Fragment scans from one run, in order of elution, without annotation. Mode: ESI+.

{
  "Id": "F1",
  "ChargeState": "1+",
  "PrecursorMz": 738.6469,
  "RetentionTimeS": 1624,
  "Mz": [184.0201,185.0730,186.0730,203.2110,313.3221,361.2801,362.2650,363.2890,379.3860,599.5350],
  "RelativeIntensity": [1000,312,101,58,68,131,238,122,108,246]
}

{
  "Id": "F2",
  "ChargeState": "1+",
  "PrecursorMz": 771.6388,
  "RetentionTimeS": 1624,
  "Mz": [184.0110,185.0500,314.3481,341.4090,342.3510,343.3250,344.3170,628.6100,629.5820,630.6100],
  "RelativeIntensity": [1000,160,57,41,77,82,29,64,55,326]
}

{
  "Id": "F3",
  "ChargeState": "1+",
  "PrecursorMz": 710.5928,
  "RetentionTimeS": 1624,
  "Mz": [236.2530,252.2770,264.3271,264.8850,282.2220,284.3190,530.5690,532.5700,548.5740,569.5710],
  "RelativeIntensity": [138,81,1000,46,93,26,92,70,71,51]
}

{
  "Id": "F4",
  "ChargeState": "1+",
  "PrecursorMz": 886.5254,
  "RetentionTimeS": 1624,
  "Mz": [86.0340,104.1221,184.0900,267.9250,283.9951,322.0320,603.5220,603.8990,703.6420,827.5651],
  "RelativeIntensity": [417,317,750,592,1000,299,626,230,410,219]
}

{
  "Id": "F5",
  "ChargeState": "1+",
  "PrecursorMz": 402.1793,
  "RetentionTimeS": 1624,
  "Mz": [99.0040,100.0610,171.0421,220.9731,222.0390,225.0730,225.9980,240.0390,296.0470,300.0090],
  "RelativeIntensity": [1000,327,377,319,391,562,775,541,825,362]
}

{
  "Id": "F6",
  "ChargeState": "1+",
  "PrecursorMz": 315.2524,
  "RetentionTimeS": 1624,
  "Mz": [56.9430,81.0631,139.0701,140.0421,150.0710,176.0670,202.9350,203.2610,204.1450,216.0741],
  "RelativeIntensity": [361,226,393,419,241,299,260,226,526,1000]
}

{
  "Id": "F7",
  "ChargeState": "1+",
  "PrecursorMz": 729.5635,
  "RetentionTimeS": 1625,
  "Mz": [86.0751,184.0381,236.2980,237.2940,264.2510,265.2690,531.5681,549.6130,588.5790,711.6880],
  "RelativeIntensity": [36,1000,36,24,231,200,26,82,45,52]
}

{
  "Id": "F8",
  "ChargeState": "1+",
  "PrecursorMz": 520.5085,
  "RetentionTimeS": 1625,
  "Mz": [59.9700,86.1080,102.0960,159.0961,184.0641,252.2610,264.2971,282.2671,337.2201,502.4380],
  "RelativeIntensity": [22,54,48,26,1000,48,487,52,16,140]
}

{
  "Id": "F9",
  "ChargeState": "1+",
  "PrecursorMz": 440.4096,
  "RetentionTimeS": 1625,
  "Mz": [56.9291,57.9851,283.3280,327.1210,328.0400,340.3810,383.1810,384.1570],
  "RelativeIntensity": [73,12,16,319,689,33,166,1000]
}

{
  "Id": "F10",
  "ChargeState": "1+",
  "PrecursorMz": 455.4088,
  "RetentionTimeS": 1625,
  "Mz": [56.9810,100.9920,111.0210,123.1100,125.0970,149.1801,212.9681,231.2030,357.9660,399.0790],
  "RelativeIntensity": [160,137,140,193,169,195,153,1000,156,205]
}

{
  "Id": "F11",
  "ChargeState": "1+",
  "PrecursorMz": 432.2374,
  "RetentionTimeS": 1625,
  "Mz": [57.0061,69.0660,71.0051,85.0530,98.9881,119.0770,120.0410,135.1620,136.1690,148.9080],
  "RelativeIntensity": [342,179,606,531,321,1000,587,389,178,305]
}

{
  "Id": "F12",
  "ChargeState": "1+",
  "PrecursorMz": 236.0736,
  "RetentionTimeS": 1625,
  "Mz": [57.0360,76.9260,95.0441,102.1190,103.9680,105.0530,140.9710,179.0930,180.0830,219.0491],
  "RelativeIntensity": [382,105,476,128,142,94,419,132,261,1000]
}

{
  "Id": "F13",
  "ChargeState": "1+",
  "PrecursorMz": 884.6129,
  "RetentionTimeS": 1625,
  "Mz": [86.0860,104.0531,146.9790,184.0000,284.0430,502.2231,506.3020,679.5590,701.6210,825.6250],
  "RelativeIntensity": [96,55,264,47,49,55,68,126,1000,311]
}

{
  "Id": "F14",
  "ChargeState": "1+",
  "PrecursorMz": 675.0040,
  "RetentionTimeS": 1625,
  "Mz": [354.8690,382.8351,424.7510,466.9130,508.8350,509.2161,523.9561,551.0300,551.5891,582.8210],
  "RelativeIntensity": [258,802,557,596,497,168,538,1000,174,171]
}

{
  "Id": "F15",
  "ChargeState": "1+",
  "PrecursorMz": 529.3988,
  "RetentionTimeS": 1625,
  "Mz": [86.0180,102.0890,105.0480,184.0611,185.0280,236.1001,264.2390,369.2451,474.2720,512.4140],
  "RelativeIntensity": [62,36,147,671,274,64,1000,63,32,135]
}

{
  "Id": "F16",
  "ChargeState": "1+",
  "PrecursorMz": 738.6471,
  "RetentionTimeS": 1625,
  "Mz": [184.0670,185.0580,186.0090,495.3521,496.3290,551.3151,552.3441,607.4000,608.4340,664.5110],
  "RelativeIntensity": [1000,189,148,109,190,131,235,80,262,170]
}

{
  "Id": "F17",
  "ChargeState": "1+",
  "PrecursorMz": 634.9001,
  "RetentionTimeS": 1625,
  "Mz": [337.2440,339.2220,400.6801,428.6600,498.8890,512.8660,525.1580,554.9980,581.3051,601.5430],
  "RelativeIntensity": [509,808,840,770,471,707,519,679,1000,649]
}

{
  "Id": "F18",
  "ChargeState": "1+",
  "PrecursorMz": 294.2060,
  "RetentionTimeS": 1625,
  "Mz": [56.9740,123.0351,156.9921,161.0350,165.1010,175.0080,179.0380,203.1120,221.0760,238.0831],
  "RelativeIntensity": [277,100,108,493,188,95,104,426,1000,102]
}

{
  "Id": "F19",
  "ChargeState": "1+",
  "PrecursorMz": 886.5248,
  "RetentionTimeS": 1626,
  "Mz": [86.0100,104.0860,184.1241,241.9560,286.1430,447.3210,502.4160,506.2791,580.5610,628.6871],
  "RelativeIntensity": [141,52,1000,46,140,63,307,178,45,58]
}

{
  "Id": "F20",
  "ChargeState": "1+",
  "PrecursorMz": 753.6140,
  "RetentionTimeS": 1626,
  "Mz": [88.0850,146.9200,184.0620,361.2910,362.2271,387.3130,388.3110,610.5281,627.5760,751.6320],
  "RelativeIntensity": [308,206,1000,267,217,200,191,118,259,733]
}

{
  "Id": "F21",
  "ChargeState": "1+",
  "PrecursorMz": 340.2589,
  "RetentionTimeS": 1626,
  "Mz": [56.9230,69.0230,71.0450,100.0780,122.0880,123.0001,209.1761,210.2180,213.1990,227.1160],
  "RelativeIntensity": [1000,381,356,402,319,393,392,649,783,729]
}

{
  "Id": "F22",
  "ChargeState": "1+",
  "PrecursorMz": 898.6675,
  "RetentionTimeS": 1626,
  "Mz": [86.0530,119.1221,121.9870,124.9991,137.0301,184.0800,184.8660,185.1911,458.1280,464.3250],
  "RelativeIntensity": [85,208,24,34,26,1000,153,68,25,120]
}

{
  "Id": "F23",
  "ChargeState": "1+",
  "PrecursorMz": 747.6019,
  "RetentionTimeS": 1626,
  "Mz": [86.0790,124.9960,146.9431,184.1230,185.0741,186.0621,287.2860,604.5220,606.6070,623.5751],
  "RelativeIntensity": [42,18,15,1000,279,103,23,14,53,26]
}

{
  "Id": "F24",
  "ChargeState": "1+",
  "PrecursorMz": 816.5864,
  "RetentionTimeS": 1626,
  "Mz": [86.0770,146.8720,184.0680,185.0520,186.0340,633.6011,634.5810,676.7290,758.5490,759.0551],
  "RelativeIntensity": [149,213,1000,258,123,78,353,63,466,76]
}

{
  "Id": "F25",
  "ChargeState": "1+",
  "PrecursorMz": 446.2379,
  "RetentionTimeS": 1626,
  "Mz": [57.0321,71.0811,72.9860,85.0921,91.0790,99.1001,148.9520,166.9361,359.0900,360.9750],
  "RelativeIntensity": [232,238,190,267,181,161,1000,194,158,733]
}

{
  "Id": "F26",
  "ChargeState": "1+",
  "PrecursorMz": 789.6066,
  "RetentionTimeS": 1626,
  "Mz": [125.0620,184.1230,185.0040,185.9931,187.0121],
  "RelativeIntensity": [21,1000,372,276,36]
}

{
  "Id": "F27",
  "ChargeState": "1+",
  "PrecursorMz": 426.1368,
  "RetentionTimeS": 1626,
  "Mz": [56.9080,71.0461,101.0420,229.0300,271.0520,349.0430,355.3521,355.8040,356.1150,369.7501],
  "RelativeIntensity": [134,101,294,928,1000,279,242,392,338,114]
}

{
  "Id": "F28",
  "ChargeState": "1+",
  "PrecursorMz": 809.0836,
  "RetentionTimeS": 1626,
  "Mz": [86.0471,124.9660,146.9530,184.0381,185.0211,603.6390,604.6160,625.5140,626.5861,750.5830],
  "RelativeIntensity": [91,19,171,1000,104,23,120,53,378,170]
}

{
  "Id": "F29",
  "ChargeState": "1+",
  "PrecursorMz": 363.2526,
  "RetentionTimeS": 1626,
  "Mz": [56.9550,80.9770,89.0341,95.0270,123.0830,133.0670,148.9630,202.1030,251.0060,307.0910],
  "RelativeIntensity": [549,113,79,64,100,43,1000,54,764,270]
}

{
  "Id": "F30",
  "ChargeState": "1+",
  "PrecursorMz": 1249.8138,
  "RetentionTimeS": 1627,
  "Mz": [250.1441,262.2250,503.2940,506.2910,546.7211,576.9180,586.7250,598.6690,616.6821,625.4141],
  "RelativeIntensity": [160,1000,77,97,74,93,93,103,153,83]
}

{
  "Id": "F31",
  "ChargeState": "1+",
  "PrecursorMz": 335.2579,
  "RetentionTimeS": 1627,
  "Mz": [56.9370,66.9871,79.0360,81.0520,85.0821,95.1151,109.1360,121.1340,135.1700,148.9191],
  "RelativeIntensity": [284,417,221,639,220,646,417,289,207,1000]
}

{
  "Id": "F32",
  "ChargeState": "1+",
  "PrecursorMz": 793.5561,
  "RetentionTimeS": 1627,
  "Mz": [86.0591,125.0540,184.0511,185.1241,610.5910,652.5630,734.7080,793.5640],
  "RelativeIntensity": [56,17,1000,166,23,140,20,53]
}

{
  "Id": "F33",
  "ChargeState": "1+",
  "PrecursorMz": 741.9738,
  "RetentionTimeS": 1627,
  "Mz": [86.0650,184.1140,185.0710,186.0470,452.8590,494.8150,509.9130,536.9070,546.0190,619.1210],
  "RelativeIntensity": [81,1000,221,240,80,200,302,318,70,209]
}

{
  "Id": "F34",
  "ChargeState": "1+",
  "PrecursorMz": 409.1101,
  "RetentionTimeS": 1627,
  "Mz": [56.9510,106.9570,125.0580,228.9250,270.9420,353.2550,356.7071,367.1520,373.1481,391.2191],
  "RelativeIntensity": [115,95,116,1000,309,141,127,97,141,178]
}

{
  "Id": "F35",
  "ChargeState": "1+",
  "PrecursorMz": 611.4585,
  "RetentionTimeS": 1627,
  "Mz": [71.0181,81.1160,83.0650,85.0571,95.1270,97.1281,355.1250,356.1360,499.3260,555.4010],
  "RelativeIntensity": [1000,146,126,925,130,149,168,293,613,653]
}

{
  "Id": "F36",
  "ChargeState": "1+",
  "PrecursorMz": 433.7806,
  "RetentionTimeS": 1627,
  "Mz": [80.9530,99.0250,123.1320,143.1840,193.2050,202.0160,210.8220,250.2460,284.7420,391.8960],
  "RelativeIntensity": [260,1000,450,221,466,779,240,382,424,190]
}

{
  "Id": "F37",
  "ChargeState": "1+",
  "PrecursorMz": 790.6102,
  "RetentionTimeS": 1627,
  "Mz": [86.0701,125.0480,184.0741,185.0271,186.0760,187.1091,314.3361,607.5411,649.6100,731.5601],
  "RelativeIntensity": [68,24,1000,421,415,91,167,27,82,57]
}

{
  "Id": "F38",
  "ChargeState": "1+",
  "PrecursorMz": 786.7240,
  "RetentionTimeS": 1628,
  "Mz": [97.9730,99.0650,99.9730,182.7850,185.9370,502.3890,506.4280,524.4550,603.6511,786.7141],
  "RelativeIntensity": [63,45,38,100,27,94,87,196,81,1000]
}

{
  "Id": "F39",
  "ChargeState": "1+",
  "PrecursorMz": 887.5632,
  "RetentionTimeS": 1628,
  "Mz": [86.1120,105.0890,184.1090,267.9720,283.1440,283.9891,341.3751,603.4740,604.5991,627.5930],
  "RelativeIntensity": [360,222,634,382,357,1000,633,253,225,691]
}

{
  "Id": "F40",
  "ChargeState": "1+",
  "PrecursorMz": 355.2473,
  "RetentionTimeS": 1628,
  "Mz": [56.9951,73.0031,91.0471,149.1940,249.1451,267.0970,268.9800,277.2220,284.9431,337.2690],
  "RelativeIntensity": [180,501,829,63,151,76,131,71,1000,69]
}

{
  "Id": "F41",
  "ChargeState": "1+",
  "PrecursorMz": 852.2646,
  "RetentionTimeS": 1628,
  "Mz": [183.9940,355.1980,356.1641,357.1340,358.0991,358.9130,359.9360,360.9601,430.9850,669.5830],
  "RelativeIntensity": [1000,413,472,619,318,414,242,303,212,189]
}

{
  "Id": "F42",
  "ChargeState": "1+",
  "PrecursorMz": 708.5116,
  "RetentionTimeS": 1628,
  "Mz": [184.0701,185.0300,186.0831,439.2630,495.2711,551.3910,584.5990,607.3840,663.4540,663.8500],
  "RelativeIntensity": [1000,373,240,146,609,901,705,959,885,125]
}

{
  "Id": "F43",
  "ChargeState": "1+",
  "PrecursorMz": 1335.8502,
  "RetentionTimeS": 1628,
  "Mz": [126.0491,204.1560,250.2761,262.1771,262.7241,461.3300,598.5510,610.6931,628.5810,952.9020],
  "RelativeIntensity": [178,137,107,1000,109,53,65,127,308,83]
}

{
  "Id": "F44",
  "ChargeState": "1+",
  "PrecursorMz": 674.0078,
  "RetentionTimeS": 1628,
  "Mz": [314.2620,353.6930,382.0490,423.9441,465.7241,480.8260,507.8651,522.7610,549.8160,550.1660],
  "RelativeIntensity": [1000,155,297,155,563,181,453,269,356,178]
}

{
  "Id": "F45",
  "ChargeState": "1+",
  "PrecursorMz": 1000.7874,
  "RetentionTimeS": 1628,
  "Mz": [184.1540,367.2490,439.1450,495.2600,551.4570,601.5001,607.4850,760.2991,795.9430,832.8851],
  "RelativeIntensity": [91,103,86,413,1000,88,444,94,82,90]
}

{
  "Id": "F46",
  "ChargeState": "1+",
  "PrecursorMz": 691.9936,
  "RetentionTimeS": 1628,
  "Mz": [183.9040,382.6530,466.6880,480.7480,507.9380,549.9240,582.0551,590.9730,631.6650,632.0521],
  "RelativeIntensity": [364,755,392,426,698,1000,545,431,466,455]
}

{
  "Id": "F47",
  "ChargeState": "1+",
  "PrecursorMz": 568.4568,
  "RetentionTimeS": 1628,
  "Mz": [123.1220,183.9660,284.2230,311.3030,368.3380,468.9470,515.3330,533.3280,550.5060,568.4650],
  "RelativeIntensity": [214,242,47,110,1000,50,53,71,67,968]
}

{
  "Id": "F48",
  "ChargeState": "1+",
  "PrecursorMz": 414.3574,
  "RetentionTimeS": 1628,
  "Mz": [56.9150,70.9400,85.0700,97.0121,102.0921,129.0570,173.1800,201.0030,308.1330,356.8160],
  "RelativeIntensity": [289,201,370,282,1000,181,187,213,998,349]
}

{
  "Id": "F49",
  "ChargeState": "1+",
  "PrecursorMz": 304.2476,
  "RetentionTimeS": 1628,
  "Mz": [56.9661,69.0950,71.0590,81.0280,83.1120,99.0771,111.0980,113.0970,143.0200,215.1400],
  "RelativeIntensity": [73,498,67,72,57,112,1000,231,66,64]
}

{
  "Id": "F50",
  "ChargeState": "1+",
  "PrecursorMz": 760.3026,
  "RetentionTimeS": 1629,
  "Mz": [183.9340,185.9711,314.3190,478.3900,496.4330,504.4460,577.5861],
  "RelativeIntensity": [1000,33,90,16,42,19,25]
}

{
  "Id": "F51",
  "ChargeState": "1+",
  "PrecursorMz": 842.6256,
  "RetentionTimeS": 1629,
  "Mz": [71.0260,85.0950,86.0751,146.9131,184.0480,637.6000,659.5781,783.1451,783.5910,842.6191],
  "RelativeIntensity": [48,50,179,130,875,77,594,31,1000,204]
}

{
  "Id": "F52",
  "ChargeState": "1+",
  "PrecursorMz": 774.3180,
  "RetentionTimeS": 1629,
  "Mz": [146.9451,184.1250,185.0101,314.3370,315.3460,316.3310,387.3130,571.5750,593.6160,717.6141],
  "RelativeIntensity": [61,409,106,223,940,1000,119,43,98,63]
}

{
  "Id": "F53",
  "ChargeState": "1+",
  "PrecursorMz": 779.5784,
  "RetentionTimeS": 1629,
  "Mz": [86.0911,97.0891,146.8760,184.1130,262.1840,315.2800,596.5281,638.6230,720.6030,762.3370],
  "RelativeIntensity": [106,159,99,409,166,82,1000,419,583,253]
}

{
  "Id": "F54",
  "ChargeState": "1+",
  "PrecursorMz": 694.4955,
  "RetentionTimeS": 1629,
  "Mz": [183.9570,341.2141,439.1930,495.1830,495.5970,551.3671,551.8231,570.5390,607.5510,663.5000],
  "RelativeIntensity": [129,84,93,580,159,994,127,453,1000,789]
}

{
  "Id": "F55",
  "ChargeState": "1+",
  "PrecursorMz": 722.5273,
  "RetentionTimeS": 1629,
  "Mz": [146.9150,184.0310,185.0210,495.3500,551.3530,576.5090,598.4390,598.8310,607.3080,722.5290],
  "RelativeIntensity": [243,1000,271,302,457,268,356,250,531,205]
}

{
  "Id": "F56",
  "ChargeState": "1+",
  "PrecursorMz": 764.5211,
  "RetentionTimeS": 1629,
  "Mz": [102.1131,183.9821,185.0681,186.1290,378.2650,387.3520,495.4340,551.3700,623.5690,705.5081],
  "RelativeIntensity": [692,1000,355,397,83,261,82,86,220,81]
}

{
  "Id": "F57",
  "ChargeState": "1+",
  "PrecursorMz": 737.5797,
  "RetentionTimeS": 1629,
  "Mz": [184.1510,184.9890,186.1080,495.3260,496.4470,551.3591,552.3651,607.4260,608.3981,664.5151],
  "RelativeIntensity": [1000,202,149,123,186,81,205,95,286,147]
}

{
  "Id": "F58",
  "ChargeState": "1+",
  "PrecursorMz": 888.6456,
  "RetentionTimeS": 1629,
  "Mz": [86.0530,124.9200,184.0150,242.0940,284.0110,286.1050,502.4250,506.3600,580.2210,844.5960],
  "RelativeIntensity": [113,35,1000,44,47,71,140,76,33,32]
}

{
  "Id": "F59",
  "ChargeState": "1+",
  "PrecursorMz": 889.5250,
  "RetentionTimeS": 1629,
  "Mz": [86.1140,184.0401,184.9720,312.1740,502.3920,506.3181,507.3701,525.4681,629.5260,843.5251],
  "RelativeIntensity": [119,1000,184,54,293,146,53,54,56,82]
}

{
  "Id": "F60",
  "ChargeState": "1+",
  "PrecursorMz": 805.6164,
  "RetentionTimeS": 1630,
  "Mz": [86.0741,146.8660,184.1270,496.2661,551.2930,552.3580,608.3500,622.5630,664.4660,746.5701],
  "RelativeIntensity": [98,155,485,195,118,180,175,1000,104,370]
}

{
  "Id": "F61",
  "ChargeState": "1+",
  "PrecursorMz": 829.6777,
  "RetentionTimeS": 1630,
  "Mz": [86.0680,124.9670,146.9811,183.9841,185.0141,186.0730,571.7160,626.5300,648.6041,772.5471],
  "RelativeIntensity": [104,20,64,1000,217,46,15,43,683,263]
}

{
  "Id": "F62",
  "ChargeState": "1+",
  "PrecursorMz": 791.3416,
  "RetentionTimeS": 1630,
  "Mz": [71.0320,86.0920,184.0051,185.0311,314.3720,315.0201,316.3670,652.5910,734.2841,776.3851],
  "RelativeIntensity": [20,49,961,136,188,42,1000,116,21,371]
}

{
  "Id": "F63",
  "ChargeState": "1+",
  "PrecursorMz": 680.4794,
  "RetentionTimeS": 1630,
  "Mz": [495.3370,496.3250,497.3340,551.3250,552.3760,553.3491,608.4481,609.4710,664.6610,665.5060],
  "RelativeIntensity": [48,368,493,61,341,897,198,1000,46,494]
}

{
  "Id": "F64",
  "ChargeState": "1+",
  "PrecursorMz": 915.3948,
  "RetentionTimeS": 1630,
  "Mz": [88.0900,142.1470,183.9741,279.7940,286.9820,453.9320,526.2190,530.4580,655.4310,737.0610],
  "RelativeIntensity": [224,1000,153,33,33,33,63,35,79,31]
}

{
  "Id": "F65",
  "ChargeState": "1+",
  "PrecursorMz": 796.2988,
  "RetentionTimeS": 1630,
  "Mz": [183.9211,482.3590,613.5690],
  "RelativeIntensity": [1000,23,11]
}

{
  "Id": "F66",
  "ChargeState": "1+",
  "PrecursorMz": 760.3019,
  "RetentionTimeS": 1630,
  "Mz": [184.1400,184.9560,186.0611],
  "RelativeIntensity": [1000,295,11]
}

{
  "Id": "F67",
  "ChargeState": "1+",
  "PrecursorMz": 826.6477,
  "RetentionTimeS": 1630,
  "Mz": [86.0270,125.0281,162.9340,184.0500,185.0730,186.0340,187.1490,198.1160,643.6400,767.4200],
  "RelativeIntensity": [88,27,23,1000,245,152,41,30,46,22]
}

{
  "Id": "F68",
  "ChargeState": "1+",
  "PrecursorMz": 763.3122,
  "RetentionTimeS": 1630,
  "Mz": [86.0780,104.0560,125.0650,184.0591,185.0810,186.1221,187.0220,286.2851],
  "RelativeIntensity": [46,10,17,1000,394,281,41,36]
}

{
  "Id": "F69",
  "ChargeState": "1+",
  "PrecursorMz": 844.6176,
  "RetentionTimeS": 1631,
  "Mz": [74.0331,86.0830,125.0390,184.0580,185.0240,286.3381,287.2940,570.5480,664.6010,788.3790],
  "RelativeIntensity": [427,59,20,1000,116,55,45,15,42,13]
}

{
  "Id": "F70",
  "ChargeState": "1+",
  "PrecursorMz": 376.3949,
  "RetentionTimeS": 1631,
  "Mz": [74.0610,81.0360,108.9651,133.0480,135.0460,147.0160,149.0980,161.0430,171.0770,341.3661],
  "RelativeIntensity": [304,595,608,307,586,736,547,1000,309,352]
}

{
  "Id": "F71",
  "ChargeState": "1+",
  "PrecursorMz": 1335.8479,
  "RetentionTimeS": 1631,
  "Mz": [204.0551,262.1950,263.2460,281.3251,611.4960,628.4470,629.6940,630.5090,631.0121,819.4090],
  "RelativeIntensity": [202,1000,600,172,380,213,524,157,254,157]
}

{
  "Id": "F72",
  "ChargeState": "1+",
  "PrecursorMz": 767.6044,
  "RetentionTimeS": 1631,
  "Mz": [81.0881,86.0611,95.1340,119.0731,184.0390,184.9801,203.1600,330.2940,341.3150,627.6021],
  "RelativeIntensity": [19,42,30,17,1000,23,31,18,242,434]
}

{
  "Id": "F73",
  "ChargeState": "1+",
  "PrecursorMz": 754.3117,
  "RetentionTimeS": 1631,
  "Mz": [86.0960,125.0151,184.0580,185.0940,186.0611,314.3190,315.2690,570.6090,572.5960,696.5751],
  "RelativeIntensity": [35,11,1000,281,109,15,29,131,35,31]
}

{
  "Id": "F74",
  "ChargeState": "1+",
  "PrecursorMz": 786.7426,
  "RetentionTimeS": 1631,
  "Mz": [86.8720,87.9720,106.1110,126.1040,183.9100,186.0060,503.3540,524.4030,525.3660,604.6390],
  "RelativeIntensity": [99,138,20,89,1000,17,14,21,35,22]
}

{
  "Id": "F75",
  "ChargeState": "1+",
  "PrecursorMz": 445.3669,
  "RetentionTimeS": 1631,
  "Mz": [71.0291,73.0121,139.1151,149.0270,185.1190,186.1010,203.1530,204.1230,340.9400,358.9550],
  "RelativeIntensity": [161,140,166,184,246,139,1000,599,137,671]
}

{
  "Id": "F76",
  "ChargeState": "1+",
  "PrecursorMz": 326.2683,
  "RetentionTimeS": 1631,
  "Mz": [56.9280,58.9420,71.0860,85.0810,88.0181,88.9620,116.9730,121.1250,183.1001,242.0960],
  "RelativeIntensity": [399,1000,298,232,390,176,174,276,193,545]
}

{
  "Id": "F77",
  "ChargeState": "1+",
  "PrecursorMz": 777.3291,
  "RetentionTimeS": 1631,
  "Mz": [184.1091,185.0011,185.9870,314.3700,315.3840,316.3730,317.3370,387.2541,388.3231,760.3801],
  "RelativeIntensity": [99,37,19,144,425,1000,710,25,34,238]
}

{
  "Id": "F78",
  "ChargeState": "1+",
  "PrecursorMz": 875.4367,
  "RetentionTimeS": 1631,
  "Mz": [85.0850,86.0940,102.1090,184.0851,184.9980,186.0891,305.9460,314.3840,465.2541,692.3680],
  "RelativeIntensity": [115,59,1000,783,198,101,30,22,30,24]
}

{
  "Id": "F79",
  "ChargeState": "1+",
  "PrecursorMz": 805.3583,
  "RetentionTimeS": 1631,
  "Mz": [146.9700,184.0130,185.0500,495.2850,496.2550,552.3980,608.4230,622.5831,664.5350,746.5560],
  "RelativeIntensity": [152,1000,196,173,232,447,341,818,169,329]
}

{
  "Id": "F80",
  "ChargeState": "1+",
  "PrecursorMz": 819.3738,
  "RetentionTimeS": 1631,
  "Mz": [71.0460,86.1190,147.0231,184.0551,185.0350,614.5530,635.5810,636.6381,759.5031,760.6600],
  "RelativeIntensity": [28,120,78,1000,149,84,25,187,22,366]
}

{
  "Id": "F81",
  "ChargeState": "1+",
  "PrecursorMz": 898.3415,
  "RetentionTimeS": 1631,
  "Mz": [125.0741,184.0430,285.8900,464.2670,490.4391,528.8951,536.1450,600.2451,714.9561,715.4720],
  "RelativeIntensity": [480,1000,53,24,37,26,27,61,41,108]
}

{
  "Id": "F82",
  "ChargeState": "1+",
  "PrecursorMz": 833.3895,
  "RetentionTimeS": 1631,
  "Mz": [86.0880,146.8970,184.0811,185.1250,314.3781,628.5941,649.3940,649.7510,650.5820,774.5210],
  "RelativeIntensity": [102,179,575,93,489,86,85,81,1000,412]
}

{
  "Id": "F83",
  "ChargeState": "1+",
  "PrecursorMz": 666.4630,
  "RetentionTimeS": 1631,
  "Mz": [441.1830,442.2270,496.3221,497.3190,498.3021,552.3621,553.3940,554.3640,609.4171,610.4460],
  "RelativeIntensity": [197,155,316,1000,999,100,649,952,156,666]
}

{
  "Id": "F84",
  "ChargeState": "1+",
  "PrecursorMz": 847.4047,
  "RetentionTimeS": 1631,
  "Mz": [73.9901,86.1141,124.9540,184.0430,185.0480,286.2971,287.2910,314.3780,570.5181,788.4590],
  "RelativeIntensity": [868,70,31,1000,127,123,167,22,25,33]
}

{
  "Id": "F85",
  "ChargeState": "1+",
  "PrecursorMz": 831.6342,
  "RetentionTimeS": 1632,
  "Mz": [87.0630,124.9571,147.0250,184.0970,184.9740,186.0140,626.5220,648.5361,648.9800,772.6071],
  "RelativeIntensity": [17,24,35,1000,208,68,11,370,23,134]
}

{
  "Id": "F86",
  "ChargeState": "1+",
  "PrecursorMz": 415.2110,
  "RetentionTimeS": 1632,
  "Mz": [111.0861,119.0480,120.0370,151.0290,152.0740,177.0740,202.1290,216.2111,345.2671,345.9360],
  "RelativeIntensity": [30,1000,587,51,42,29,34,27,27,50]
}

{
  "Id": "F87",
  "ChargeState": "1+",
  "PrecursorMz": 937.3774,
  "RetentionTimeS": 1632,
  "Mz": [104.0181,162.8330,164.1081,184.1780,184.9591,392.3630,393.4480,434.3961,796.3450,937.3710],
  "RelativeIntensity": [203,186,641,690,195,271,226,180,269,1000]
}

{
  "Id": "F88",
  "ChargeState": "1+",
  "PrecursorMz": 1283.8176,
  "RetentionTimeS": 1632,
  "Mz": [104.1120,125.9390,183.9111,186.0610,264.0640,282.1511,525.5310,558.7650,576.4761,576.8490],
  "RelativeIntensity": [252,274,1000,309,298,216,212,341,632,646]
}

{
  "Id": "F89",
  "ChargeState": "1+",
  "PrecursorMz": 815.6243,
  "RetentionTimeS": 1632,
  "Mz": [86.0670,87.1160,125.0480,184.0941,185.0480,186.0491,187.0660],
  "RelativeIntensity": [58,13,22,1000,358,212,26]
}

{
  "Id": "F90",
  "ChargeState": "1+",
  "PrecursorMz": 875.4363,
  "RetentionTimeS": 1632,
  "Mz": [102.1281,146.9930,184.1400,185.1580,185.9410,237.0581,305.7950,625.4210,693.6680,808.8170],
  "RelativeIntensity": [944,112,1000,172,95,156,71,90,118,170]
}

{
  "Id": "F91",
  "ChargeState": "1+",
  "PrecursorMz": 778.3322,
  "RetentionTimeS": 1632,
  "Mz": [97.1020,184.0120,185.0621,186.0860,316.3730,317.3441,318.3391,389.3440,637.5970,761.2600],
  "RelativeIntensity": [50,321,53,52,544,1000,615,66,192,233]
}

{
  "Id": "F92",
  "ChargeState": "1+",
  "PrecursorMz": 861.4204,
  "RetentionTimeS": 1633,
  "Mz": [85.9951,86.9800,88.0650,146.9341,183.9951,300.2891,676.6020,677.5291,678.5700,802.6171],
  "RelativeIntensity": [182,61,1000,91,313,62,48,69,413,109]
}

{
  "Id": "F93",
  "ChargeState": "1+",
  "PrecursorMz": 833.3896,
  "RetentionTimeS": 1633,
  "Mz": [125.0571,146.9890,184.0220,314.3521,315.3410,629.6130,651.6410,774.4020,775.5760],
  "RelativeIntensity": [23,74,1000,177,17,48,206,39,87]
}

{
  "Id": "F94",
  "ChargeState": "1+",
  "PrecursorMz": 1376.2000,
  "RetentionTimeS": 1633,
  "Mz": [384.8030,412.7550,427.7520,454.7631,469.7151,496.8181,511.7061,538.8920,578.8240,620.9681],
  "RelativeIntensity": [428,583,433,510,364,476,596,609,248,1000]
}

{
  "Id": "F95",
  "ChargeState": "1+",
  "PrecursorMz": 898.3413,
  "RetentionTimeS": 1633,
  "Mz": [86.1000,119.0711,124.9790,184.1040,325.0860,419.0421,481.8420,528.2421,716.5230,716.9170],
  "RelativeIntensity": [299,1000,343,685,185,232,180,174,970,239]
}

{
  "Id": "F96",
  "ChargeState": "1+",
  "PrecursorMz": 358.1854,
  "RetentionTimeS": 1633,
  "Mz": [56.9691,71.0680,81.1040,91.0790,99.0120,100.0670,226.1381,270.1021,324.9401,341.1400],
  "RelativeIntensity": [69,32,40,36,1000,347,35,143,53,80]
}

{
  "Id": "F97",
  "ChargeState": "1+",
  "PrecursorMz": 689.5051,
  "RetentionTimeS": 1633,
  "Mz": [184.1091,371.0601,465.2920,521.3790,530.6321,548.5790,577.4091,577.9230,633.4520,634.2521],
  "RelativeIntensity": [395,15,97,597,21,26,881,56,1000,25]
}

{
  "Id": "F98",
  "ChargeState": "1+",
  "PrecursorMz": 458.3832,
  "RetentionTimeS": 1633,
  "Mz": [95.0871,109.1230,127.0810,139.0841,153.0020,181.1371,199.0341,203.1291,308.2030,402.2890],
  "RelativeIntensity": [86,116,1000,99,208,507,337,437,366,220]
}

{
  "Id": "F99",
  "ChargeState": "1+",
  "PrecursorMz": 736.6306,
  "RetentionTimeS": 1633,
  "Mz": [74.0900,86.1040,183.9910,185.0251,186.0560,262.3080,495.3540,551.3550,607.4530,663.4470],
  "RelativeIntensity": [136,47,1000,360,206,232,83,101,75,40]
}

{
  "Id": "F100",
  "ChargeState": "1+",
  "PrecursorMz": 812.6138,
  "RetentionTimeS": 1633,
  "Mz": [125.1340,184.0940,184.9470,186.0340],
  "RelativeIntensity": [33,1000,361,124]
}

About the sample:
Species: Homo sapiens
Acquired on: Orbitrap Eclipse
Method: MS/MS in quadrupole linear ion trap
Material: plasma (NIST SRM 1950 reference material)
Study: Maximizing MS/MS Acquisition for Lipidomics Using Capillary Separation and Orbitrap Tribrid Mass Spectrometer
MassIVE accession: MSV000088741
